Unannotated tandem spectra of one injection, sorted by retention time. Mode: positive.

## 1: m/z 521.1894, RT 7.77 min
	97.0959 / 57%
	177.0890 / 86%
	227.1270 / 71%
	233.0804 / 62%
	245.1368 / 76%
	309.2690 / 55%
	313.2705 / 83%
	314.2920 / 100%
	327.2644 / 64%
	384.2403 / 62%
	483.3677 / 93%
	484.3706 / 74%
	485.3665 / 64%
	507.4984 / 64%

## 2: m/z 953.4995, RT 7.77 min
	101.0575 / 43%
	124.9973 / 45%
	201.1133 / 100%
	202.1124 / 46%
	246.1496 / 45%
	273.1686 / 46%
	274.1677 / 55%
	297.2833 / 52%
	423.1912 / 71%
	535.3277 / 45%
	641.3189 / 52%
	681.3616 / 50%
	682.3854 / 66%
	736.4294 / 54%

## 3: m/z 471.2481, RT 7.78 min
	105.0353 / 71%
	121.0983 / 100%
	133.0841 / 55%
	145.1004 / 58%
	201.0258 / 58%
	223.1329 / 63%
	272.0738 / 63%
	295.2412 / 66%
	343.2848 / 63%
	410.3333 / 66%
	427.1902 / 92%
	428.2105 / 95%
	435.3986 / 61%
	468.3073 / 63%

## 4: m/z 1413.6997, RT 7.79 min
	105.0319 / 43%
	129.0493 / 25%
	177.0876 / 81%
	201.1091 / 84%
	202.1120 / 48%
	255.1563 / 28%
	273.1680 / 36%
	274.1728 / 38%
	377.1942 / 90%
	378.2006 / 40%
	401.2154 / 100%
	402.2194 / 40%
	455.2602 / 37%
	777.4048 / 41%

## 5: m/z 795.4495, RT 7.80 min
	212.1349 / 76%
	233.1789 / 50%
	237.0858 / 43%
	248.9837 / 48%
	255.1260 / 46%
	337.1051 / 63%
	357.3238 / 48%
	365.1342 / 46%
	416.2337 / 46%
	509.3011 / 78%
	588.8711 / 46%
	598.2923 / 46%
	669.3287 / 100%
	793.4292 / 52%

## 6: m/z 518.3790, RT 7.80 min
	105.0307 / 46%
	109.1001 / 34%
	135.1168 / 18%
	177.0888 / 81%
	190.1112 / 19%
	227.1248 / 69%
	228.1299 / 25%
	245.1349 / 100%
	313.2715 / 86%
	314.2738 / 19%
	378.1954 / 22%
	477.3077 / 21%
	483.3631 / 61%
	484.3668 / 41%

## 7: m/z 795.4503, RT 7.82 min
	166.0915 / 47%
	177.0899 / 59%
	232.9712 / 53%
	445.3496 / 51%
	445.8239 / 45%
	455.2188 / 49%
	467.3828 / 76%
	553.8367 / 49%
	577.2987 / 100%
	605.3354 / 63%
	670.3560 / 55%
	774.5079 / 67%
	793.5182 / 63%
	793.5786 / 63%

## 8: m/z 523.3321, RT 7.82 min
	135.0828 / 6%
	161.1351 / 6%
	197.2272 / 7%
	201.0963 / 7%
	235.2222 / 6%
	269.8745 / 6%
	283.2710 / 6%
	309.2764 / 6%
	377.1918 / 6%
	395.8508 / 6%
	479.3917 / 10%
	480.3995 / 7%
	521.2126 / 100%
	521.3424 / 17%

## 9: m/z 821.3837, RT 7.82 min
	105.0336 / 55%
	109.0981 / 29%
	123.0379 / 33%
	177.0893 / 90%
	201.1132 / 45%
	352.9904 / 29%
	365.1401 / 40%
	423.2184 / 32%
	528.2281 / 29%
	599.2809 / 79%
	617.2961 / 100%
	618.2992 / 32%
	818.4124 / 35%
	819.5831 / 32%

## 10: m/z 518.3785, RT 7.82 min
	105.0330 / 15%
	177.0890 / 40%
	227.1217 / 58%
	243.1157 / 15%
	245.1367 / 21%
	294.1994 / 8%
	313.2669 / 39%
	321.1859 / 8%
	377.1906 / 18%
	481.3436 / 16%
	482.3668 / 16%
	483.3621 / 100%
	484.3686 / 31%
	504.4306 / 8%

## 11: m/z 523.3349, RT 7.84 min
	95.0808 / 7%
	199.1276 / 7%
	221.1417 / 7%
	228.1321 / 7%
	229.0869 / 7%
	265.1141 / 7%
	321.2037 / 8%
	401.7467 / 7%
	443.1790 / 7%
	485.3704 / 7%
	498.4934 / 7%
	507.4178 / 9%
	521.2106 / 100%
	521.3408 / 11%

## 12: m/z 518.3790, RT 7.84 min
	105.0304 / 19%
	107.0829 / 11%
	125.0941 / 15%
	177.0893 / 50%
	227.1253 / 55%
	228.1271 / 13%
	245.1358 / 33%
	246.1356 / 8%
	313.2703 / 31%
	314.2761 / 11%
	368.7181 / 7%
	378.1987 / 13%
	483.3629 / 100%
	484.3698 / 36%

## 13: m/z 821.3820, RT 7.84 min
	177.0883 / 65%
	287.0695 / 22%
	305.0706 / 22%
	345.1307 / 23%
	495.2595 / 29%
	545.2349 / 25%
	552.6536 / 22%
	578.2993 / 38%
	599.2826 / 95%
	600.2918 / 22%
	617.2914 / 100%
	618.3101 / 43%
	681.2690 / 29%
	818.5755 / 22%

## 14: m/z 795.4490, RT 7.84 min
	107.9672 / 47%
	111.0442 / 59%
	117.0889 / 40%
	177.0892 / 52%
	203.1427 / 40%
	216.1558 / 38%
	244.0269 / 45%
	294.7214 / 41%
	299.1511 / 38%
	383.1616 / 43%
	455.2342 / 52%
	577.3028 / 100%
	669.3489 / 45%
	775.5018 / 45%

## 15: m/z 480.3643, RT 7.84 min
	112.0857 / 21%
	125.0952 / 22%
	141.1142 / 21%
	163.0767 / 21%
	227.1246 / 56%
	239.1490 / 36%
	239.2333 / 20%
	267.1379 / 36%
	281.0468 / 21%
	283.1807 / 22%
	435.3649 / 100%
	436.3696 / 40%
	437.3803 / 24%
	478.3075 / 35%

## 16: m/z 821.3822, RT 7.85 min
	105.0296 / 31%
	177.0894 / 97%
	205.0864 / 24%
	365.1359 / 45%
	399.1790 / 30%
	578.3059 / 27%
	579.3148 / 29%
	599.2812 / 100%
	600.2865 / 58%
	617.2871 / 94%
	618.2958 / 43%
	619.3080 / 24%
	681.2618 / 31%
	817.4039 / 31%

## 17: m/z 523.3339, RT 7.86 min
	133.0770 / 6%
	171.0162 / 7%
	172.0082 / 7%
	177.1066 / 6%
	195.1192 / 7%
	257.0701 / 6%
	267.1964 / 7%
	283.1706 / 15%
	287.2602 / 6%
	311.1743 / 7%
	339.2850 / 7%
	385.1255 / 7%
	489.4154 / 7%
	521.2085 / 100%

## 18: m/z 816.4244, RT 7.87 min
	105.0322 / 13%
	111.0427 / 16%
	123.0431 / 11%
	177.0883 / 67%
	377.1982 / 22%
	471.2666 / 18%
	577.2996 / 100%
	578.3038 / 48%
	579.3019 / 12%
	599.2836 / 11%
	605.3549 / 10%
	617.2855 / 20%
	799.4371 / 58%
	800.4396 / 30%

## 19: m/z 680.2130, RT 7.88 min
	243.0991 / 4%
	337.1018 / 38%
	338.1047 / 6%
	365.1339 / 100%
	366.1380 / 24%

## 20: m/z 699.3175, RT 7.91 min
	133.0655 / 8%
	163.0722 / 19%
	200.8651 / 6%
	253.0692 / 9%
	327.1406 / 7%
	337.1015 / 100%
	338.1101 / 22%
	339.1066 / 10%
	388.0376 / 6%
	394.2107 / 6%
	417.1824 / 6%
	439.2683 / 6%
	442.7938 / 6%
	696.7271 / 8%

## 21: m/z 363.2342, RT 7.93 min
	105.0322 / 16%
	106.0341 / 17%
	144.8658 / 7%
	149.0219 / 63%
	150.0258 / 10%
	163.0503 / 7%
	163.0728 / 100%
	164.0778 / 52%
	165.0817 / 7%
	243.0952 / 10%
	247.1373 / 7%
	265.1470 / 7%
	321.1032 / 16%
	322.3377 / 7%

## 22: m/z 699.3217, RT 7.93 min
	105.0309 / 11%
	111.0400 / 6%
	147.1143 / 6%
	163.0735 / 11%
	309.1331 / 9%
	310.1336 / 6%
	336.1247 / 5%
	336.9417 / 5%
	337.1025 / 100%
	338.1073 / 30%
	339.1014 / 6%
	343.1475 / 9%
	377.1978 / 8%
	589.3055 / 6%

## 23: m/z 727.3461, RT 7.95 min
	199.1332 / 3%
	337.1031 / 11%
	365.1322 / 100%
	366.1380 / 35%
	367.1452 / 5%
	383.1050 / 4%
	399.3014 / 3%

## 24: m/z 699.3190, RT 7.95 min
	163.0719 / 8%
	177.0896 / 9%
	181.0468 / 7%
	209.0795 / 4%
	221.1357 / 4%
	222.1421 / 5%
	253.0652 / 6%
	309.1331 / 4%
	337.1024 / 100%
	338.1067 / 20%
	339.1036 / 6%
	343.1440 / 12%
	344.1547 / 6%
	381.8551 / 6%

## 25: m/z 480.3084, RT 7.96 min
	101.0563 / 6%
	105.0325 / 27%
	123.0423 / 7%
	125.0907 / 6%
	129.0530 / 9%
	141.1114 / 9%
	177.0898 / 100%
	178.0924 / 24%
	195.0970 / 7%
	341.2664 / 16%
	342.2717 / 8%
	463.3004 / 11%
	464.3182 / 7%
	465.3776 / 7%

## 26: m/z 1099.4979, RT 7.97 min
	105.0317 / 14%
	111.0417 / 6%
	177.0894 / 100%
	178.0926 / 13%
	201.1109 / 8%
	255.1576 / 6%
	377.1940 / 63%
	378.1978 / 12%
	577.2999 / 31%
	578.3036 / 13%
	777.4031 / 22%
	778.4091 / 11%
	905.4492 / 6%
	977.5099 / 7%

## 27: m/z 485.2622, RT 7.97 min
	105.0353 / 45%
	106.0381 / 57%
	112.0815 / 52%
	141.1121 / 100%
	142.1175 / 45%
	160.1096 / 45%
	177.0840 / 45%
	215.1222 / 45%
	261.0991 / 66%
	296.1840 / 59%
	343.2662 / 48%
	465.2146 / 64%
	471.3428 / 64%
	483.2378 / 50%

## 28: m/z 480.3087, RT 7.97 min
	105.0322 / 21%
	106.0358 / 6%
	111.0441 / 8%
	129.0538 / 9%
	133.0845 / 6%
	141.1077 / 14%
	147.0660 / 5%
	177.0888 / 100%
	178.0921 / 19%
	269.2108 / 7%
	270.2097 / 5%
	341.2677 / 9%
	342.2697 / 5%
	465.3747 / 9%

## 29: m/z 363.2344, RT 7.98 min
	105.0309 / 20%
	106.0339 / 17%
	121.0249 / 8%
	121.0983 / 9%
	149.0215 / 64%
	150.0252 / 10%
	163.0741 / 82%
	164.0768 / 100%
	165.0793 / 12%
	175.0094 / 11%
	197.1155 / 9%
	222.1213 / 10%
	243.0982 / 21%
	363.2335 / 10%

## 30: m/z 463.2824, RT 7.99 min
	105.0325 / 19%
	106.0352 / 6%
	117.0652 / 4%
	123.0428 / 6%
	129.0546 / 7%
	141.1601 / 6%
	177.0884 / 100%
	178.0939 / 13%
	179.1019 / 4%
	269.2079 / 11%
	270.2109 / 7%
	341.2632 / 11%
	341.2948 / 4%
	342.2680 / 9%

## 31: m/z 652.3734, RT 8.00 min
	101.0582 / 8%
	105.0308 / 18%
	123.0425 / 7%
	129.0527 / 10%
	177.0885 / 83%
	178.0925 / 9%
	201.1103 / 9%
	313.2350 / 53%
	337.1028 / 100%
	338.1065 / 16%
	377.1920 / 52%
	378.1956 / 12%
	513.3373 / 12%
	635.3714 / 15%

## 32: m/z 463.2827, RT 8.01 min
	105.0316 / 35%
	106.0381 / 4%
	117.0910 / 4%
	129.0513 / 11%
	133.0838 / 5%
	142.1649 / 4%
	153.0840 / 3%
	177.0890 / 100%
	178.0930 / 6%
	179.1018 / 4%
	269.2127 / 4%
	341.2664 / 11%
	381.9870 / 4%
	446.3318 / 4%

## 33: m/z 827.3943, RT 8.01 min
	255.1578 / 3%
	350.8777 / 3%
	363.2523 / 4%
	365.1332 / 12%
	366.1383 / 9%
	485.2841 / 100%
	486.2881 / 37%
	487.2908 / 4%
	577.3107 / 4%
	813.4531 / 3%

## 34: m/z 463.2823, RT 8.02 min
	105.0313 / 13%
	129.0535 / 5%
	177.0898 / 100%
	178.0927 / 9%
	269.2081 / 6%
	341.2644 / 12%

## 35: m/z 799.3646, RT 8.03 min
	105.0699 / 4%
	132.9830 / 4%
	143.1051 / 5%
	165.0834 / 4%
	177.0909 / 8%
	232.1313 / 5%
	275.1749 / 5%
	335.1776 / 5%
	472.5720 / 4%
	485.2857 / 100%
	486.2879 / 36%
	487.2912 / 11%
	489.3274 / 4%
	799.3688 / 4%

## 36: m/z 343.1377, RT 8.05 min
	101.0556 / 6%
	104.9293 / 6%
	105.0321 / 37%
	106.0348 / 8%
	117.0179 / 6%
	123.0467 / 5%
	154.9791 / 6%
	163.0736 / 100%
	164.0775 / 15%
	225.1420 / 5%
	251.0460 / 7%
	301.6873 / 5%
	327.0772 / 3%
	341.2693 / 12%

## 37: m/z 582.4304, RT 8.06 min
	122.0805 / 52%
	125.0930 / 56%
	177.0855 / 46%
	177.1095 / 48%
	205.1041 / 46%
	262.2570 / 46%
	283.1707 / 50%
	327.1939 / 91%
	365.1268 / 80%
	461.2849 / 70%
	537.4283 / 100%
	547.4453 / 46%
	565.2365 / 63%
	565.4303 / 59%

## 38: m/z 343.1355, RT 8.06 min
	99.0411 / 8%
	105.0319 / 69%
	106.0362 / 7%
	158.0109 / 7%
	163.0741 / 100%
	164.0761 / 8%
	165.0733 / 7%
	227.1752 / 8%
	240.2262 / 5%
	296.2936 / 7%
	309.2046 / 6%
	327.0772 / 8%
	341.2654 / 15%

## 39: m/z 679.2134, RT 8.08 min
	337.1022 / 64%
	338.1058 / 13%
	365.1329 / 100%
	366.1375 / 22%

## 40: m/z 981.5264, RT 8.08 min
	109.0648 / 54%
	123.0754 / 54%
	201.1104 / 80%
	251.0744 / 56%
	337.0987 / 61%
	441.2053 / 78%
	495.2563 / 56%
	509.3014 / 80%
	563.3608 / 76%
	603.3444 / 68%
	641.3088 / 100%
	643.3019 / 93%
	695.3596 / 66%
	709.4066 / 100%

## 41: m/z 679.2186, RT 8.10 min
	337.1024 / 49%
	338.1055 / 12%
	365.1332 / 100%
	366.1360 / 21%
	367.1448 / 7%

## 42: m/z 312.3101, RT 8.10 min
	95.0827 / 25%
	96.0896 / 15%
	105.0327 / 30%
	149.0594 / 100%
	199.0967 / 16%
	199.1219 / 19%
	221.9554 / 16%
	255.8379 / 15%
	260.1361 / 17%
	294.2061 / 27%

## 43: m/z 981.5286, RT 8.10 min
	111.0420 / 62%
	256.1719 / 50%
	273.1635 / 98%
	401.2113 / 79%
	441.2090 / 57%
	495.2536 / 88%
	509.3249 / 52%
	595.3830 / 57%
	641.3170 / 64%
	695.3621 / 64%
	763.4626 / 52%
	909.5001 / 62%
	960.5797 / 64%
	977.6155 / 100%

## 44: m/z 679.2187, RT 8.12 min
	337.1021 / 58%
	338.1057 / 12%
	365.1341 / 100%
	366.1375 / 19%
	367.1394 / 6%

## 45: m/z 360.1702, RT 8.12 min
	105.0329 / 24%
	106.0339 / 6%
	163.0742 / 100%
	164.0756 / 11%

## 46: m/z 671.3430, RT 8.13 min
	97.0646 / 36%
	100.0607 / 42%
	141.1168 / 36%
	149.0570 / 35%
	159.0773 / 32%
	163.0741 / 32%
	227.2441 / 41%
	281.1302 / 32%
	337.1003 / 58%
	377.2227 / 36%
	383.2052 / 45%
	401.2177 / 100%
	417.1786 / 35%
	669.4587 / 55%

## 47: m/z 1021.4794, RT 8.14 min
	105.0386 / 28%
	155.0509 / 15%
	177.0874 / 28%
	423.1957 / 20%
	495.2430 / 15%
	577.2537 / 20%
	799.3843 / 100%
	800.3917 / 37%
	801.3867 / 31%
	817.4027 / 66%
	818.4077 / 33%
	819.4008 / 15%
	1001.6038 / 18%
	1017.5278 / 15%

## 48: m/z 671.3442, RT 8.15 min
	121.1005 / 53%
	153.0915 / 65%
	163.0767 / 57%
	177.0838 / 57%
	263.0906 / 57%
	267.1054 / 50%
	326.1972 / 100%
	328.2580 / 53%
	343.1486 / 50%
	347.2414 / 83%
	353.3028 / 60%
	475.2946 / 55%
	529.3514 / 90%
	668.5074 / 73%

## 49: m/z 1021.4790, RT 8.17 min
	105.0355 / 18%
	177.0884 / 19%
	377.1932 / 16%
	384.2171 / 18%
	545.2383 / 14%
	599.2845 / 20%
	677.3620 / 13%
	799.3882 / 100%
	800.3896 / 41%
	801.3945 / 16%
	817.3977 / 41%
	818.4034 / 33%
	819.4102 / 16%
	1000.5530 / 21%

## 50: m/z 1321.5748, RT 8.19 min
	177.0890 / 91%
	178.0926 / 47%
	377.1937 / 100%
	378.1960 / 47%
	599.2770 / 32%
	745.3397 / 58%
	799.3843 / 39%
	945.4489 / 49%
	946.4403 / 35%
	999.4940 / 44%
	1316.6808 / 45%
	1317.6854 / 100%
	1318.6863 / 77%
	1319.6877 / 40%

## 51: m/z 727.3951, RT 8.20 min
	111.0421 / 6%
	131.0846 / 5%
	173.1575 / 6%
	227.1258 / 9%
	229.0580 / 6%
	337.1033 / 19%
	338.1025 / 9%
	363.2980 / 10%
	365.1335 / 100%
	366.1399 / 40%
	381.1057 / 7%
	382.0961 / 7%
	453.2480 / 6%
	454.2466 / 7%

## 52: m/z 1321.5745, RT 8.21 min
	177.0888 / 100%
	255.1577 / 12%
	377.1940 / 31%
	378.1961 / 27%
	401.2180 / 15%
	577.2999 / 14%
	745.3373 / 28%
	746.3389 / 15%
	999.4885 / 19%
	1200.5947 / 17%
	1316.6816 / 38%
	1317.6891 / 98%
	1318.6807 / 48%
	1319.6796 / 50%

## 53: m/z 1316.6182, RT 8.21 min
	105.0322 / 15%
	111.0412 / 22%
	177.0885 / 79%
	178.0940 / 17%
	183.0993 / 29%
	201.1089 / 20%
	255.1567 / 22%
	377.1937 / 100%
	378.1974 / 42%
	383.2032 / 19%
	401.2112 / 25%
	402.2141 / 11%
	577.2986 / 12%
	578.3005 / 17%

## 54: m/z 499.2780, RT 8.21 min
	105.0326 / 45%
	141.1122 / 24%
	177.0897 / 100%
	178.0929 / 23%
	216.9193 / 20%
	222.1302 / 21%
	241.1038 / 23%
	245.1337 / 22%
	254.1489 / 23%
	261.1118 / 22%
	350.2039 / 23%
	378.1943 / 21%
	461.2905 / 25%
	497.3889 / 25%

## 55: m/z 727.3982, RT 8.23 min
	114.8941 / 4%
	123.9415 / 4%
	125.0840 / 4%
	337.1034 / 13%
	365.1339 / 100%
	366.1368 / 21%
	367.1412 / 7%
	367.2458 / 4%
	374.2089 / 4%
	393.3073 / 4%
	435.2248 / 4%
	469.9005 / 4%
	499.3083 / 4%
	713.6268 / 4%

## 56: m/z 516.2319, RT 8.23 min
	105.0309 / 26%
	115.0327 / 5%
	123.0423 / 15%
	142.1151 / 5%
	153.0939 / 6%
	177.0887 / 100%
	190.1605 / 5%
	283.2643 / 5%
	321.1074 / 6%
	354.1963 / 5%
	377.1938 / 12%
	378.1985 / 5%
	475.3594 / 5%
	499.2151 / 5%

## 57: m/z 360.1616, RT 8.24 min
	105.0317 / 18%
	163.0740 / 100%
	164.0770 / 15%

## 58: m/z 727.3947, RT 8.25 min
	105.0353 / 4%
	141.1616 / 4%
	163.0741 / 5%
	228.1291 / 5%
	247.0238 / 5%
	337.1028 / 26%
	365.1337 / 100%
	365.7615 / 4%
	366.1353 / 25%
	367.1368 / 12%
	389.1979 / 4%
	469.2374 / 6%
	554.9228 / 4%
	647.4761 / 4%

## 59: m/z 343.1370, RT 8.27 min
	105.0327 / 53%
	107.9609 / 10%
	133.0839 / 6%
	163.0736 / 100%
	164.0786 / 22%
	188.9370 / 6%
	215.1922 / 6%
	299.3193 / 6%
	309.1994 / 6%
	311.2760 / 7%
	322.6983 / 7%
	327.0727 / 6%
	328.0778 / 6%
	341.2693 / 5%

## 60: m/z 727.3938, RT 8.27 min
	124.0743 / 5%
	129.0552 / 4%
	235.1673 / 5%
	254.0443 / 5%
	277.1603 / 4%
	289.0523 / 7%
	337.1019 / 39%
	338.1035 / 12%
	365.1340 / 100%
	366.1376 / 23%
	367.1314 / 8%
	377.2187 / 4%
	667.2741 / 4%
	723.3195 / 4%

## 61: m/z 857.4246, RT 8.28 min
	101.0575 / 32%
	105.0325 / 73%
	177.0866 / 100%
	178.0955 / 38%
	201.1107 / 33%
	202.1153 / 33%
	313.2334 / 35%
	377.2019 / 36%
	481.2705 / 58%
	514.3379 / 31%
	599.2806 / 59%
	745.3275 / 33%
	746.3514 / 40%
	853.5084 / 36%

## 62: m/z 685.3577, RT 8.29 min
	105.0291 / 39%
	177.0888 / 100%
	202.1181 / 25%
	229.0819 / 25%
	303.9360 / 33%
	321.1104 / 39%
	342.2741 / 38%
	377.1568 / 25%
	377.1916 / 25%
	378.1956 / 28%
	397.2159 / 32%
	415.2314 / 36%
	448.1102 / 24%
	532.2887 / 28%

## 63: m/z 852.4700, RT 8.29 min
	101.0568 / 33%
	105.0313 / 28%
	111.0427 / 40%
	177.0880 / 75%
	178.0938 / 42%
	201.1102 / 53%
	313.2347 / 100%
	377.1962 / 54%
	378.1983 / 34%
	401.2155 / 28%
	513.3414 / 66%
	514.3475 / 35%
	529.2589 / 24%
	713.4420 / 31%

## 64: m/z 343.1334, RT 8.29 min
	105.0318 / 75%
	106.0367 / 14%
	107.0333 / 8%
	163.0735 / 100%
	164.0769 / 16%
	187.0288 / 7%
	194.1040 / 7%
	258.9734 / 7%
	299.2989 / 7%
	307.9142 / 6%
	327.0773 / 7%
	341.1882 / 6%
	341.2596 / 5%

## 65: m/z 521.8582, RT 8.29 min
	105.0336 / 34%
	177.0880 / 100%
	279.1966 / 39%
	281.1300 / 36%
	363.2712 / 36%
	379.1711 / 36%
	388.1472 / 40%
	445.3326 / 36%
	457.3321 / 42%
	510.8853 / 40%
	511.3879 / 73%
	511.8947 / 39%
	513.3666 / 39%
	513.8699 / 49%

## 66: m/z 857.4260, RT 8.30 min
	105.0327 / 100%
	144.0748 / 34%
	177.0917 / 70%
	183.0990 / 66%
	190.0865 / 36%
	337.1063 / 59%
	365.1317 / 59%
	369.1609 / 34%
	455.3487 / 34%
	481.2790 / 81%
	545.2310 / 81%
	685.3770 / 44%
	735.4211 / 59%
	853.5255 / 45%

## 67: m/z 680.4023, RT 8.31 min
	105.0312 / 6%
	177.0886 / 32%
	178.0920 / 5%
	201.1112 / 4%
	337.1022 / 52%
	338.1017 / 13%
	339.1077 / 6%
	341.2658 / 27%
	365.1322 / 100%
	366.1377 / 29%
	367.1338 / 8%
	377.1922 / 15%
	378.1965 / 4%
	663.4103 / 11%

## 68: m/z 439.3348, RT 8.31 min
	95.0839 / 36%
	121.0977 / 42%
	123.1134 / 42%
	129.0672 / 38%
	135.0778 / 33%
	135.1162 / 43%
	144.0962 / 33%
	145.0997 / 38%
	149.0957 / 100%
	151.1469 / 35%
	185.1315 / 38%
	233.1532 / 36%
	421.3454 / 61%
	437.3343 / 44%

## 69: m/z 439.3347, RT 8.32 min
	95.0846 / 50%
	99.0747 / 48%
	123.1155 / 57%
	135.0766 / 48%
	137.0976 / 50%
	141.1072 / 50%
	159.1124 / 54%
	161.1301 / 100%
	163.1110 / 83%
	174.8937 / 52%
	197.1350 / 63%
	215.1384 / 57%
	284.2053 / 67%
	421.3485 / 50%

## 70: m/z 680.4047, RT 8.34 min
	105.0321 / 14%
	177.0895 / 79%
	178.0912 / 11%
	337.1020 / 46%
	338.1058 / 8%
	341.2671 / 48%
	342.2706 / 11%
	365.1334 / 100%
	366.1364 / 19%
	367.1364 / 5%
	377.1939 / 34%
	378.1940 / 9%
	541.3685 / 11%
	663.4037 / 14%

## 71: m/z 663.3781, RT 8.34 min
	105.0329 / 21%
	111.0436 / 20%
	123.0425 / 17%
	177.0888 / 100%
	178.0931 / 28%
	341.2672 / 88%
	342.2706 / 21%
	365.1298 / 43%
	366.1321 / 23%
	377.1937 / 85%
	378.1956 / 34%
	387.2415 / 20%
	541.3687 / 24%
	625.4671 / 17%

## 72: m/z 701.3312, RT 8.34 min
	137.0906 / 26%
	163.0735 / 100%
	177.0898 / 48%
	199.1303 / 26%
	207.0662 / 27%
	227.1242 / 36%
	279.0804 / 29%
	337.1038 / 84%
	338.1072 / 50%
	365.1318 / 32%
	365.2065 / 35%
	377.1921 / 44%
	445.2572 / 34%
	479.2513 / 26%

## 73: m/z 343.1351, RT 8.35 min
	95.0846 / 5%
	105.0315 / 47%
	106.0343 / 5%
	133.0839 / 6%
	161.0266 / 5%
	163.0735 / 100%
	164.0758 / 15%
	232.1161 / 7%
	283.1639 / 5%
	327.0729 / 5%
	341.2644 / 12%
	341.3682 / 5%

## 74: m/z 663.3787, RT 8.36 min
	105.0324 / 16%
	111.0419 / 7%
	123.0414 / 7%
	177.0891 / 100%
	178.0907 / 19%
	201.1098 / 7%
	341.2662 / 85%
	342.2684 / 22%
	343.2720 / 5%
	365.1336 / 19%
	377.1943 / 62%
	378.1956 / 16%
	541.3719 / 18%
	542.3755 / 10%

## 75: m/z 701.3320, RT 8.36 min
	105.0311 / 81%
	163.0734 / 100%
	164.0683 / 42%
	177.0905 / 32%
	214.1697 / 38%
	227.1271 / 53%
	269.8678 / 49%
	337.1029 / 91%
	338.1127 / 53%
	365.1326 / 47%
	402.2328 / 36%
	545.3165 / 36%
	545.8365 / 36%
	647.3442 / 36%

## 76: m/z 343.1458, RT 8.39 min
	105.0319 / 30%
	106.0350 / 6%
	163.0732 / 100%
	163.9156 / 5%
	164.0782 / 11%
	233.0592 / 8%
	271.0417 / 7%
	299.3093 / 6%
	327.0758 / 7%
	341.2609 / 11%

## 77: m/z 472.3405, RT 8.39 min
	96.9196 / 5%
	97.0665 / 5%
	107.0464 / 5%
	125.0575 / 11%
	135.0448 / 7%
	153.0514 / 29%
	171.0625 / 100%
	171.1012 / 10%
	172.0651 / 15%
	175.0140 / 9%
	191.0883 / 5%
	283.1876 / 16%
	284.1937 / 8%
	395.3247 / 7%

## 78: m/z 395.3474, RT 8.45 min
	106.0728 / 22%
	130.0749 / 21%
	133.0983 / 30%
	145.0988 / 67%
	147.1147 / 26%
	157.1004 / 34%
	159.1152 / 50%
	173.1330 / 26%
	179.1761 / 21%
	183.1124 / 26%
	195.1188 / 33%
	255.2111 / 36%
	377.3175 / 24%
	393.2939 / 100%

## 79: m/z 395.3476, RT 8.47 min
	131.0822 / 48%
	133.0984 / 54%
	145.0979 / 100%
	147.1136 / 56%
	150.0246 / 43%
	157.1007 / 47%
	159.1152 / 77%
	161.1309 / 41%
	177.0919 / 47%
	247.2307 / 44%
	289.2817 / 44%
	301.2834 / 42%
	377.3213 / 39%
	393.2953 / 88%

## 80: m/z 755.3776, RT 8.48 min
	159.1173 / 4%
	217.0334 / 5%
	226.9533 / 5%
	233.1926 / 4%
	238.0632 / 4%
	269.7142 / 5%
	299.2471 / 6%
	345.1584 / 5%
	365.1340 / 100%
	366.1355 / 30%
	367.1375 / 10%
	464.7984 / 5%
	743.5432 / 5%
	745.5124 / 5%

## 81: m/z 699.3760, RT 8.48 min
	101.0595 / 44%
	105.0331 / 100%
	106.0360 / 38%
	141.1166 / 36%
	163.0842 / 41%
	164.0809 / 45%
	178.0931 / 59%
	243.9584 / 36%
	269.0477 / 38%
	354.2448 / 36%
	355.2933 / 34%
	377.2107 / 34%
	528.3738 / 36%
	633.4478 / 44%

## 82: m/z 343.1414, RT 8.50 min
	105.0313 / 38%
	106.0332 / 5%
	107.0827 / 5%
	163.0727 / 100%
	164.0775 / 13%
	165.0782 / 16%
	209.0708 / 7%
	215.0463 / 7%
	216.9251 / 7%
	276.2709 / 5%
	323.1805 / 6%
	327.0682 / 5%
	341.2599 / 7%

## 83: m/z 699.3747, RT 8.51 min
	105.0297 / 69%
	163.0753 / 100%
	172.9821 / 40%
	177.0906 / 48%
	241.1438 / 40%
	253.0723 / 47%
	271.1659 / 40%
	337.1010 / 60%
	341.2799 / 38%
	343.1495 / 60%
	377.1899 / 76%
	409.3495 / 38%
	415.2434 / 52%
	504.8723 / 43%

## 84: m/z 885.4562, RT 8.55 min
	107.9671 / 25%
	138.0981 / 28%
	157.0949 / 25%
	341.2654 / 45%
	342.2686 / 43%
	400.2470 / 39%
	460.2614 / 29%
	511.2133 / 27%
	563.3525 / 38%
	572.3848 / 100%
	573.3951 / 43%
	822.4902 / 26%
	882.5558 / 32%
	882.6008 / 32%

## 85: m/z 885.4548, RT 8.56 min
	135.0405 / 28%
	177.0886 / 100%
	365.1323 / 30%
	460.2663 / 34%
	509.3038 / 53%
	545.2338 / 43%
	546.2313 / 30%
	572.3903 / 85%
	573.3935 / 54%
	599.2795 / 33%
	623.2939 / 31%
	763.4497 / 39%
	881.5448 / 44%
	882.5465 / 37%

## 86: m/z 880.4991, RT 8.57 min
	105.0300 / 37%
	111.0427 / 25%
	129.0551 / 24%
	177.0898 / 100%
	178.0936 / 30%
	201.1085 / 25%
	255.1577 / 20%
	337.0984 / 20%
	341.2653 / 55%
	377.1949 / 60%
	541.3685 / 28%
	545.2333 / 27%
	864.5192 / 32%
	878.6309 / 20%

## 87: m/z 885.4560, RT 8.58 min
	105.0306 / 49%
	177.0880 / 100%
	178.0932 / 29%
	337.1019 / 31%
	365.1356 / 34%
	542.3776 / 29%
	545.2389 / 53%
	564.3590 / 38%
	572.3890 / 34%
	599.2741 / 62%
	745.3401 / 48%
	763.4512 / 46%
	881.5405 / 32%
	882.5457 / 52%

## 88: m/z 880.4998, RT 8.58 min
	105.0312 / 53%
	111.0417 / 24%
	129.0517 / 27%
	177.0898 / 100%
	178.0921 / 19%
	183.0976 / 25%
	201.1086 / 36%
	341.2645 / 25%
	377.1906 / 37%
	378.1995 / 41%
	541.3708 / 21%
	577.2928 / 18%
	741.4738 / 29%
	863.5118 / 23%

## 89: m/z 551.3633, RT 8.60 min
	202.1124 / 67%
	225.0494 / 69%
	237.2173 / 64%
	277.1703 / 64%
	283.1737 / 100%
	290.2431 / 54%
	295.2230 / 64%
	325.9276 / 62%
	349.9768 / 67%
	509.9732 / 72%
	510.4044 / 56%
	519.4816 / 56%
	528.4835 / 54%
	536.4551 / 80%

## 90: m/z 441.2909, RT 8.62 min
	137.0905 / 8%
	151.0906 / 8%
	175.0139 / 100%
	176.0181 / 12%
	177.0218 / 10%
	184.8950 / 12%
	193.0224 / 8%
	194.0984 / 8%
	293.1770 / 11%
	301.1555 / 15%
	337.1047 / 15%
	355.2558 / 8%
	357.2071 / 9%
	407.2845 / 10%

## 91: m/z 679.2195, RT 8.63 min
	337.1014 / 55%
	338.1060 / 9%
	339.1122 / 4%
	365.1336 / 100%
	366.1355 / 22%
	367.1398 / 4%

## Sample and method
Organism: Homo sapiens
Acquired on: maXis
Material: skin swab
Study: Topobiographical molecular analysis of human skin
